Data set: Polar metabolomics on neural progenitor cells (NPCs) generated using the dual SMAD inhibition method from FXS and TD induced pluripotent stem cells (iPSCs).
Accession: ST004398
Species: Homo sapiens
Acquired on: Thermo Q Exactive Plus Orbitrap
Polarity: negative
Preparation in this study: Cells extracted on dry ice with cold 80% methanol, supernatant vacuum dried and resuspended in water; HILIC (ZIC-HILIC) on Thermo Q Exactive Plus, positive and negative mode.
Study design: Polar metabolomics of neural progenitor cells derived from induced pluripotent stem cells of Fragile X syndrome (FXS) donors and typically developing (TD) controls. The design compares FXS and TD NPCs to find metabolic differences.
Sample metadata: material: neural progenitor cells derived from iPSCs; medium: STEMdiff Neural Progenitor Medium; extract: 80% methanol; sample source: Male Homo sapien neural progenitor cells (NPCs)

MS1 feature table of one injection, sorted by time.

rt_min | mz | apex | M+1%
10.81 | 132.029 | 2.2e5 | -
10.81 | 304.079 | 1.4e5 | -
10.81 | 206.057 | 1.3e5 | -
10.84 | 709.115 | 5.8e5 | 20
10.84 | 275.018 | 2.8e5 | -
10.84 | 220.084 | 2.6e5 | -
10.84 | 216.052 | 2.1e5 | -
10.84 | 188.046 | 1.8e5 | -
10.84 | 174.030 | 1.8e5 | -
10.84 | 204.052 | 1.8e5 | -
10.84 | 163.050 | 1.7e5 | -
10.84 | 152.082 | 1.6e5 | -
10.84 | 148.070 | 1.6e5 | -
10.84 | 181.051 | 1.4e5 | -
10.84 | 259.013 | 1.4e5 | -
10.84 | 165.030 | 1.3e5 | -
10.86 | 404.044 | 3.0e5 | 11
10.86 | 215.057 | 2.0e5 | -
10.86 | 359.041 | 1.6e5 | -
10.86 | 82.048 | 1.4e5 | -
10.86 | 345.025 | 7.0e5 | 12
10.86 | 401.051 | 3.3e5 | 11
10.86 | 252.915 | 2.8e5 | -
10.86 | 348.903 | 1.7e5 | -
10.88 | 174.937 | 1.0e6 | -
10.88 | 194.936 | 6.7e5 | -
10.88 | 216.919 | 3.3e5 | -
10.88 | 138.970 | 2.5e5 | -
10.88 | 254.904 | 2.4e5 | -
10.88 | 264.943 | 1.4e5 | -
10.88 | 270.925 | 1.4e5 | -
10.89 | 282.953 | 1.4e5 | -
10.91 | 98.955 | 9.6e5 | -
10.91 | 117.020 | 7.1e5 | -
10.91 | 216.909 | 5.5e5 | -
10.91 | 118.941 | 4.1e5 | -
10.91 | 76.987 | 3.5e5 | -
10.91 | 72.992 | 2.8e5 | -
10.91 | 109.003 | 2.7e5 | -
10.91 | 85.003 | 1.9e5 | -
10.91 | 98.963 | 1.9e5 | -
10.91 | 97.958 | 1.6e5 | -
10.91 | 113.023 | 1.4e5 | -
10.91 | 108.027 | 1.3e5 | -
10.91 | 87.019 | 1.3e5 | -
10.91 | 169.061 | 1.3e5 | -
10.91 | 624.890 | 1.6e5 | 19
10.93 | 84.019 | 4.4e5 | -
10.93 | 221.068 | 2.7e5 | -
10.93 | 442.018 | 2.6e5 | -
10.93 | 164.057 | 2.2e5 | -
10.93 | 192.088 | 1.8e5 | -
10.93 | 252.960 | 1.6e5 | -
10.94 | 522.942 | 1.4e5 | 25
10.96 | 251.962 | 6.7e5 | 24
10.96 | 402.995 | 3.7e5 | -
10.96 | 288.987 | 2.5e5 | -
10.96 | 122.032 | 1.4e5 | -
10.98 | 191.010 | 6.6e5 | -
10.98 | 191.028 | 4.2e5 | -
10.98 | 602.908 | 2.7e5 | -
10.98 | 310.968 | 1.5e5 | -
10.98 | 184.985 | 1.4e5 | -
10.98 | 290.968 | 1.4e5 | -
10.98 | 191.045 | 1.3e5 | -
10.98 | 493.947 | 1.3e5 | 55
11.00 | 117.019 | 9.6e5 | -
11.00 | 126.018 | 4.3e5 | -
11.00 | 174.041 | 3.2e5 | -
11.00 | 168.077 | 3.0e5 | -
11.00 | 151.070 | 2.5e5 | -
11.00 | 191.006 | 2.5e5 | -
11.00 | 167.045 | 2.4e5 | -
11.00 | 106.036 | 2.3e5 | -
11.00 | 119.043 | 2.2e5 | -
11.00 | 126.988 | 2.1e5 | -
11.00 | 204.052 | 2.1e5 | -
11.00 | 163.050 | 2.1e5 | -
11.00 | 188.082 | 1.6e5 | -
11.00 | 174.030 | 1.6e5 | -
11.00 | 191.004 | 1.5e5 | -
11.00 | 235.083 | 1.5e5 | -
11.00 | 191.105 | 1.5e5 | -
11.00 | 185.154 | 1.4e5 | -
11.03 | 212.989 | 5.0e5 | -
11.03 | 217.016 | 3.9e5 | -
11.03 | 296.983 | 3.0e5 | 8
11.03 | 213.001 | 2.7e5 | -
11.03 | 310.979 | 2.6e5 | -
11.03 | 164.071 | 1.7e5 | -
11.03 | 371.975 | 4.5e5 | -
11.05 | 293.998 | 5.7e5 | -
11.05 | 230.999 | 5.3e5 | -
11.05 | 450.949 | 3.7e5 | 21
11.06 | 405.029 | 1.4e5 | -
11.08 | 154.025 | 1.5e5 | -
11.10 | 117.020 | 7.9e5 | -
11.10 | 168.990 | 4.8e5 | -
11.10 | 121.003 | 2.3e5 | -
11.10 | 163.069 | 1.8e5 | -
11.10 | 106.043 | 1.8e5 | -
11.10 | 197.057 | 1.7e5 | -
11.10 | 121.059 | 1.7e5 | -
11.10 | 188.046 | 1.7e5 | -
11.10 | 199.098 | 1.6e5 | -
11.10 | 189.089 | 1.5e5 | -
11.10 | 171.030 | 1.3e5 | -
11.10 | 84.044 | 1.3e5 | -
11.12 | 191.026 | 3.2e5 | -
11.12 | 72.008 | 2.4e5 | -
11.12 | 76.987 | 2.3e5 | -
11.12 | 262.057 | 2.0e5 | -
11.12 | 176.065 | 1.6e5 | -
11.12 | 123.066 | 1.5e5 | -
11.12 | 259.023 | 1.3e5 | -
11.12 | 96.019 | 1.3e5 | -
11.15 | 360.971 | 8.8e5 | 10
11.15 | 146.046 | 1.9e5 | -
11.15 | 106.036 | 1.8e5 | -
11.15 | 187.098 | 1.7e5 | -
11.15 | 179.093 | 1.5e5 | -
11.17 | 458.949 | 3.4e5 | 8
11.17 | 107.060 | 1.6e5 | -
11.17 | 480.931 | 1.4e5 | -
11.17 | 148.070 | 1.4e5 | -
11.19 | 604.071 | 4.6e5 | 21
11.19 | 205.035 | 3.3e5 | -
11.19 | 176.935 | 2.9e5 | -
11.19 | 398.956 | 2.7e5 | 9
11.19 | 139.061 | 1.8e5 | -
11.22 | 180.041 | 2.5e5 | -
11.22 | 102.018 | 1.9e5 | -
11.22 | 175.025 | 1.5e5 | -
11.22 | 201.041 | 1.3e5 | -
11.24 | 117.020 | 6.2e5 | -
11.24 | 195.052 | 1.7e5 | -
11.24 | 171.030 | 1.3e5 | -
11.29 | 134.046 | 2.8e5 | -
11.29 | 122.032 | 1.7e5 | -
11.29 | 185.111 | 1.4e5 | -
11.29 | 236.903 | 1.4e5 | -
11.29 | 71.012 | 1.3e5 | -
11.29 | 503.947 | 1.3e5 | -
11.31 | 251.470 | 3.2e5 | -
11.31 | 182.963 | 1.3e5 | -
11.32 | 369.000 | 2.4e5 | 9
11.34 | 138.066 | 9.8e5 | -
11.34 | 254.913 | 2.9e5 | -
11.34 | 85.003 | 1.6e5 | -
11.34 | 166.025 | 1.4e5 | -
11.34 | 85.039 | 1.4e5 | -
11.36 | 117.019 | 4.7e5 | -
11.36 | 102.055 | 2.1e5 | -
11.36 | 112.003 | 1.7e5 | -
11.36 | 174.030 | 1.6e5 | -
11.36 | 238.910 | 1.6e5 | -
11.36 | 198.917 | 1.5e5 | -
11.36 | 199.098 | 1.3e5 | -
11.39 | 304.079 | 9.3e5 | 12
11.39 | 174.946 | 6.4e5 | -
11.39 | 286.068 | 2.1e5 | 10
11.43 | 117.020 | 5.0e5 | -
11.43 | 207.052 | 1.6e5 | -
11.43 | 92.013 | 1.6e5 | -
11.43 | 163.069 | 1.4e5 | -
11.46 | 191.010 | 2.4e5 | -
11.46 | 106.043 | 2.0e5 | -
11.46 | 192.088 | 1.4e5 | -
11.46 | 209.067 | 1.4e5 | -
11.46 | 199.097 | 1.3e5 | -
11.48 | 216.928 | 4.8e5 | -
11.48 | 154.998 | 1.8e5 | -
11.48 | 122.054 | 1.6e5 | -
11.48 | 162.959 | 1.4e5 | -
11.55 | 131.081 | 1.6e5 | -
11.58 | 444.070 | 1.6e5 | -
11.58 | 134.054 | 1.3e5 | -
11.60 | 185.111 | 1.5e5 | -
11.63 | 224.916 | 1.6e5 | -
11.65 | 158.943 | 3.0e5 | -
11.65 | 464.099 | 2.3e5 | 19
11.65 | 76.987 | 1.9e5 | -
11.65 | 136.961 | 1.8e5 | -
11.65 | 304.061 | 5.1e5 | 12
11.75 | 252.924 | 3.2e5 | -
11.75 | 118.950 | 2.5e5 | -
11.75 | 234.914 | 2.4e5 | -
11.75 | 196.928 | 1.5e5 | -
11.75 | 220.900 | 1.4e5 | -
11.77 | 176.941 | 2.4e5 | -
11.77 | 404.095 | 1.5e5 | 16
11.77 | 404.132 | 1.3e5 | 14
11.79 | 136.948 | 3.2e5 | -
11.82 | 76.987 | 1.9e5 | -
11.82 | 113.023 | 1.5e5 | -
11.84 | 94.003 | 1.1e6 | -
11.84 | 117.020 | 7.6e5 | -
11.84 | 248.024 | 4.9e5 | -
11.84 | 112.003 | 2.1e5 | -
11.84 | 217.084 | 2.0e5 | -
